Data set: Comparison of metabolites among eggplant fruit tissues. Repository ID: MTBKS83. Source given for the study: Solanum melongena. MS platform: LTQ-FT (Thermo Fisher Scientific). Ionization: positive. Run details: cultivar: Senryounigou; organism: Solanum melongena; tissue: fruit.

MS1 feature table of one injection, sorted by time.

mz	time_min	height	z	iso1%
379.031	33.33	5.9e2	-	-
609.267	33.38	1.9e3	-	-
376.019	33.42	1.9e3	-	-
357.255	33.42	1.1e3	-	-
1140.566	33.42	8.2e2	-	-
117.589	33.42	7.8e2	-	-
1123.594	33.42	7.6e2	-	-
376.009	33.42	5.4e2	-	-
778.539	33.46	1.8e3	-	-
609.321	33.46	9.4e2	-	-
1132.829	33.46	7.3e2	-	-
551.341	33.46	6.4e2	-	-
1118.636	33.51	1.7e3	1	79
357.285	33.51	8.1e2	-	-
714.363	33.51	7.9e2	-	-
378.016	33.55	2.2e3	-	-
411.252	33.55	1.5e3	-	-
304.634	33.59	1.7e3	-	-
810.895	33.64	1.6e3	-	-
743.487	33.64	1.3e3	-	-
647.307	33.64	9.9e2	-	-
709.446	33.64	5.5e2	-	-
379.038	33.68	3.2e3	-	-
626.280	33.68	1.5e3	-	-
376.059	33.68	6.0e2	-	-
249.206	33.73	3.3e3	-	-
377.041	33.73	2.2e3	-	-
267.236	33.73	1.8e3	-	-
418.223	33.73	1.5e3	-	-
715.332	33.73	1.4e3	-	-
391.289	33.73	1.3e3	-	-
380.022	33.73	1.1e3	-	-
1119.603	33.73	9.6e2	-	-
377.032	33.73	6.5e2	-	-
387.181	33.77	2.9e3	-	-
715.575	33.77	2.5e3	-	-
266.228	33.77	1.6e3	-	-
280.249	33.77	1.5e3	-	-
811.353	33.77	1.1e3	-	-
1132.791	33.77	1.1e3	-	-
1102.580	33.77	1.1e3	-	-
625.254	33.77	8.6e2	-	-
378.016	33.81	2.2e3	-	-
811.443	33.81	1.3e3	-	-
1119.829	33.81	1.3e3	-	-
1119.556	33.81	8.6e2	-	-
666.339	33.85	1.4e3	-	-
665.348	33.85	1.1e3	-	-
378.050	33.85	1.0e3	-	-
745.484	33.85	7.6e2	-	-
236.184	33.90	2.7e3	-	-
380.013	33.90	6.3e2	-	-
665.287	33.94	1.9e3	-	-
1124.736	33.94	9.6e2	-	-
1101.825	33.99	1.1e3	-	-
1133.790	33.99	7.1e2	-	-
1123.553	34.03	1.1e3	-	-
665.272	34.03	8.7e2	-	-
304.643	34.03	6.7e2	-	-
611.284	34.07	1.2e3	-	-
469.363	34.07	8.8e2	-	-
405.448	34.07	6.8e2	-	-
357.774	34.11	9.0e2	-	-
376.053	34.11	7.1e2	-	-
188.017	34.16	1.2e3	-	-
763.531	34.16	1.2e3	-	-
714.638	34.16	9.1e2	-	-
1142.661	34.16	8.3e2	-	-
810.850	34.16	8.1e2	-	-
551.853	34.20	1.9e3	-	-
710.375	34.20	1.2e3	-	-
1140.615	34.20	9.7e2	-	-
716.579	34.20	9.3e2	-	-
782.569	34.20	9.2e2	-	-
469.345	34.20	7.6e2	-	-
504.317	34.24	2.6e3	-	-
357.268	34.24	1.7e3	-	-
117.589	34.24	6.6e2	-	-
715.574	34.33	3.0e3	-	-
715.486	34.33	2.2e3	-	-
715.591	34.33	2.1e3	1	42
609.267	34.37	2.1e3	-	-
1139.565	34.37	8.4e2	-	-
540.590	34.37	6.2e2	-	-
379.038	34.42	3.2e3	-	-
515.322	34.42	2.1e3	-	-
470.357	34.42	1.4e3	-	-
309.998	34.42	1.2e3	-	-
714.441	34.42	9.4e2	-	-
357.277	34.42	8.5e2	-	-
609.319	34.42	5.6e2	-	-
714.655	34.46	8.8e2	-	-
811.464	34.46	7.0e2	-	-
1123.552	34.46	6.4e2	-	-
714.530	34.51	3.3e3	-	-
357.268	34.51	1.9e3	-	-
1119.780	34.51	1.8e3	-	-
1147.759	34.51	1.7e3	-	-
188.017	34.51	9.2e2	-	-
236.186	34.51	6.1e2	-	-
1118.644	34.55	1.8e3	-	-
711.498	34.55	1.7e3	-	-
687.496	34.55	1.3e3	-	-
611.288	34.55	1.2e3	-	-
716.524	34.55	1.2e3	-	-
1119.601	34.55	8.7e2	-	-
249.206	34.59	1.7e3	-	-
716.509	34.59	1.1e3	-	-
357.272	34.59	8.8e2	-	-
745.525	34.59	8.1e2	-	-
715.626	34.59	6.9e2	-	-
677.317	34.63	1.5e3	-	-
609.242	34.63	1.3e3	-	-
357.286	34.63	5.7e2	-	-
714.605	34.67	1.7e3	-	-
198.185	34.67	1.1e3	-	-
1124.598	34.67	8.3e2	-	-
1118.896	34.67	6.6e2	-	-
1133.833	34.72	6.8e2	-	-
1132.790	34.85	9.6e2	-	-
1118.595	34.85	9.0e2	-	-
714.639	34.85	7.7e2	-	-
1124.775	34.85	6.0e2	-	-
380.012	34.85	5.6e2	-	-
810.395	34.89	1.4e3	2	90
559.353	34.89	1.1e3	-	-
696.541	34.89	8.9e2	-	-
709.445	34.89	6.1e2	-	-
236.184	34.93	2.7e3	-	-
378.016	34.93	2.1e3	-	-
1101.536	34.93	1.5e3	-	-
1123.508	34.93	1.3e3	-	-
609.268	34.97	1.8e3	-	-
1132.707	34.97	1.0e3	-	-
1103.612	34.97	8.3e2	-	-
308.001	34.97	7.9e2	-	-
391.284	35.00	2.3e3	-	-
1119.856	35.00	9.9e2	-	-
540.592	35.00	8.1e2	-	-
1146.755	35.04	2.5e3	-	-
376.019	35.04	2.2e3	-	-
238.141	35.04	1.3e3	-	-
238.130	35.04	1.2e3	-	-
236.180	35.04	6.5e2	-	-
249.206	35.08	1.6e3	-	-
1494.535	35.08	1.4e3	-	-
485.256	35.08	1.3e3	-	-
376.054	35.08	1.0e3	-	-
1139.568	35.08	9.7e2	-	-
1102.542	35.08	9.6e2	-	-
1120.782	35.08	9.3e2	-	-
1132.656	35.08	9.1e2	-	-
502.314	35.12	3.1e3	-	-
1118.637	35.12	2.3e3	-	-
485.298	35.12	1.6e3	-	-
715.608	35.12	1.1e3	-	-
1140.745	35.12	1.0e3	-	-
485.272	35.16	1.7e3	-	-
485.264	35.16	1.4e3	-	-
391.286	35.16	1.3e3	-	-
485.278	35.16	1.1e3	-	-
577.278	35.20	3.0e3	-	-
378.016	35.20	1.8e3	-	-
595.265	35.20	1.3e3	-	-
610.299	35.20	9.7e2	-	-
198.185	35.20	8.5e2	-	-
685.448	35.20	7.8e2	-	-
467.277	35.24	3.4e3	-	-
485.305	35.29	1.2e3	1	51
503.317	35.29	1.1e3	-	-
763.532	35.33	1.6e3	-	-
717.562	35.33	1.3e3	-	-
1140.617	35.33	1.2e3	-	-
378.050	35.33	8.9e2	-	-
304.641	35.37	1.6e3	-	-
1121.731	35.37	1.4e3	-	-
716.490	35.37	6.3e2	-	-
810.392	35.41	1.7e3	-	-
486.291	35.41	1.6e3	-	-
1118.860	35.41	1.2e3	-	-
716.578	35.41	1.0e3	-	-
377.033	35.41	7.2e2	-	-
377.043	35.46	1.5e3	-	-
609.229	35.46	1.4e3	-	-
117.589	35.46	8.1e2	-	-
811.464	35.46	7.6e2	-	-
357.774	35.46	5.0e2	-	-
1119.818	35.50	1.8e3	-	-
540.593	35.50	9.3e2	-	-
1123.780	35.50	7.6e2	-	-
1124.604	35.50	7.6e2	-	-
709.448	35.50	7.2e2	-	-
610.247	35.50	6.5e2	-	-
376.019	35.54	2.4e3	-	-
378.016	35.54	2.2e3	-	-
1132.791	35.54	1.3e3	-	-
1140.703	35.54	1.1e3	-	-
541.282	35.58	1.9e3	-	-
625.290	35.58	7.6e2	-	-
1119.781	35.62	1.4e3	-	-
380.022	35.62	1.3e3	-	-
573.486	35.62	9.6e2	-	-
626.279	35.62	9.1e2	-	-
188.018	35.62	8.9e2	-	-
236.176	35.62	5.2e2	-	-
810.873	35.67	1.7e3	-	-
1124.511	35.67	1.0e3	-	-
1119.600	35.67	8.8e2	-	-
476.262	35.71	2.7e3	-	-
1132.706	35.71	1.1e3	-	-
810.894	35.71	8.9e2	-	-
540.925	35.71	7.9e2	-	-
715.609	35.71	7.8e2	-	-
810.482	35.71	7.7e2	-	-
609.321	35.71	7.3e2	-	-
476.287	35.75	2.3e3	-	-
378.016	35.79	1.8e3	-	-
610.270	35.79	8.7e2	-	-
1120.783	35.79	6.8e2	-	-
357.769	35.83	1.0e3	-	-
357.250	35.83	7.9e2	-	-
517.337	35.87	2.8e3	-	-
1119.644	35.87	1.3e3	-	-
810.828	35.87	1.2e3	-	-
1102.538	35.87	1.1e3	-	-
715.473	35.87	8.4e2	-	-
679.359	35.92	2.9e3	1	37
376.019	35.92	2.3e3	-	-
1123.593	35.92	1.7e3	-	-
716.488	35.92	9.3e2	-	-
1123.760	35.92	8.8e2	-	-
469.339	35.92	7.4e2	-	-
188.017	35.96	1.1e3	-	-
1102.581	36.00	1.2e3	-	-
609.242	36.00	1.1e3	-	-
677.316	36.00	9.8e2	-	-
1103.751	36.00	8.8e2	-	-
379.045	36.00	7.2e2	-	-
714.623	36.05	1.1e3	-	-
405.197	36.05	1.1e3	-	-
811.444	36.05	9.1e2	-	-
189.015	36.05	8.7e2	-	-
1132.662	36.09	1.1e3	-	-
610.234	36.09	1.0e3	-	-
357.284	36.09	9.4e2	-	-
379.030	36.09	8.4e2	-	-
378.016	36.13	1.9e3	-	-
687.496	36.13	1.8e3	-	-
743.487	36.13	1.7e3	-	-
1123.734	36.13	1.3e3	1	88
610.299	36.13	1.0e3	-	-
610.246	36.13	6.8e2	-	-
810.327	36.18	1.6e3	1	38
1101.827	36.18	9.9e2	-	-
1140.618	36.18	9.7e2	-	-
1140.702	36.18	8.7e2	-	-
714.639	36.18	6.7e2	-	-
235.177	36.22	2.4e3	-	-
249.206	36.22	1.7e3	-	-
714.468	36.22	1.5e3	-	-
727.511	36.22	1.4e3	-	-
763.532	36.22	1.3e3	-	-
357.272	36.22	1.0e3	-	-
626.279	36.22	1.0e3	-	-
541.282	36.26	2.1e3	-	-
810.851	36.26	1.1e3	-	-
709.448	36.26	8.7e2	-	-
188.013	36.26	8.5e2	-	-
1118.776	36.30	2.9e3	-	-
810.894	36.30	1.3e3	-	-
726.474	36.30	1.0e3	-	-
540.593	36.30	5.4e2	-	-
382.029	36.35	1.0e3	-	-
1124.598	36.35	8.3e2	-	-
745.540	36.35	7.4e2	-	-
378.055	36.35	7.2e2	-	-
470.357	36.39	1.1e3	-	-
610.311	36.39	8.3e2	-	-
810.394	36.43	1.7e3	-	-
378.045	36.43	1.4e3	-	-
716.578	36.43	1.2e3	-	-
754.540	36.43	1.1e3	-	-
608.274	36.43	1.0e3	-	-
469.363	36.43	9.0e2	-	-
811.442	36.43	8.8e2	-	-
625.252	36.43	7.0e2	-	-
679.353	36.43	6.2e2	-	-
236.184	36.48	2.9e3	-	-
378.016	36.48	2.2e3	-	-
685.448	36.48	1.0e3	-	-
1133.792	36.48	8.6e2	-	-
746.526	36.48	7.1e2	-	-
1119.603	36.52	6.1e2	-	-
680.336	36.56	1.9e3	-	-
380.038	36.56	1.7e3	-	-
782.570	36.56	1.6e3	1	59
1123.773	36.56	1.1e3	-	-
745.464	36.56	1.1e3	-	-
376.053	36.56	1.0e3	-	-
1102.581	36.56	9.0e2	-	-
376.019	36.61	2.2e3	-	-
703.510	36.61	1.5e3	-	-
1123.735	36.61	1.3e3	1	78
1139.568	36.61	1.1e3	-	-
709.500	36.61	8.0e2	-	-
609.321	36.61	8.0e2	-	-
716.596	36.61	6.8e2	-	-
696.417	36.65	2.4e3	-	-
1123.706	36.70	3.2e3	-	-
679.333	36.70	2.8e3	-	-
728.524	36.70	1.3e3	-	-
1133.707	36.70	9.6e2	-	-
379.045	36.70	7.6e2	-	-
380.018	36.70	6.7e2	-	-
745.485	36.74	1.2e3	-	-
738.453	36.83	7.9e2	-	-
811.462	36.83	7.0e2	-	-
469.354	36.87	3.3e3	-	-
726.508	36.87	3.2e3	-	-
308.001	36.87	1.1e3	-	-
745.524	36.87	9.0e2	-	-
762.529	36.91	3.2e3	-	-
551.854	36.91	1.8e3	-	-
378.045	36.91	1.7e3	-	-
548.371	36.91	1.5e3	-	-
309.206	36.91	1.2e3	-	-
198.185	36.91	8.1e2	-	-
696.360	36.96	2.4e3	-	-
754.539	37.00	1.2e3	-	-
405.197	37.00	9.0e2	-	-
685.450	37.00	8.9e2	-	-
1119.637	37.05	1.2e3	-	-
714.439	37.05	1.2e3	-	-
1123.552	37.05	9.4e2	-	-
738.566	37.05	9.3e2	-	-
609.267	37.08	1.8e3	-	-
376.048	37.08	1.5e3	-	-
1140.743	37.12	1.6e3	-	-
378.009	37.12	6.6e2	-	-
738.434	37.16	9.1e2	-	-
518.232	37.16	8.9e2	-	-
540.930	37.16	7.0e2	-	-
259.167	37.20	3.3e3	-	-
172.775	37.20	1.8e3	-	-
1140.703	37.20	1.4e3	-	-
1119.556	37.20	1.3e3	-	-
519.356	37.24	3.2e3	-	-
259.151	37.24	3.1e3	-	-
259.659	37.24	2.8e3	-	-
259.165	37.24	2.7e3	-	-
259.149	37.24	2.0e3	-	-
259.172	37.24	1.9e3	-	-
259.170	37.24	1.9e3	-	-
382.029	37.24	1.5e3	-	-
1102.796	37.24	8.6e2	-	-
235.170	37.24	8.1e2	-	-
172.772	37.28	2.4e3	-	-
378.029	37.28	1.7e3	-	-
172.771	37.28	1.6e3	-	-
172.773	37.28	1.5e3	-	-
518.397	37.28	1.4e3	-	-
1118.597	37.28	1.3e3	-	-
172.776	37.28	1.1e3	-	-
518.405	37.28	1.1e3	-	-
811.377	37.28	1.1e3	-	-
739.533	37.28	1.1e3	-	-
198.186	37.28	1.0e3	-	-
610.270	37.28	9.3e2	-	-
259.147	37.28	7.5e2	-	-
811.920	37.31	2.2e3	-	-
1126.597	37.31	1.8e3	-	-
379.031	37.31	8.5e2	-	-
609.319	37.31	7.1e2	-	-
687.496	37.34	1.6e3	-	-
1118.867	37.38	1.4e3	-	-
1140.616	37.38	1.2e3	-	-
740.514	37.42	2.2e3	-	-
376.019	37.45	2.3e3	-	-
378.015	37.45	2.0e3	-	-
391.286	37.45	1.7e3	-	-
1142.660	37.45	1.2e3	-	-
714.457	37.45	1.2e3	-	-
609.229	37.45	1.1e3	-	-
714.605	37.45	1.1e3	-	-
745.485	37.45	1.0e3	-	-
235.187	37.45	9.7e2	-	-
1118.551	37.45	9.5e2	-	-
332.280	37.49	3.3e3	-	-
1119.778	37.49	2.3e3	-	-
381.036	37.52	2.6e3	-	-
478.223	37.52	2.2e3	-	-
376.032	37.52	2.0e3	-	-
1123.707	37.52	1.9e3	-	-
1494.535	37.52	1.8e3	-	-
672.418	37.52	1.7e3	-	-
540.617	37.52	1.5e3	-	-
478.388	37.52	1.0e3	-	-
239.153	37.56	3.2e3	-	-
1191.836	37.56	3.2e3	-	-
159.429	37.56	2.9e3	-	-
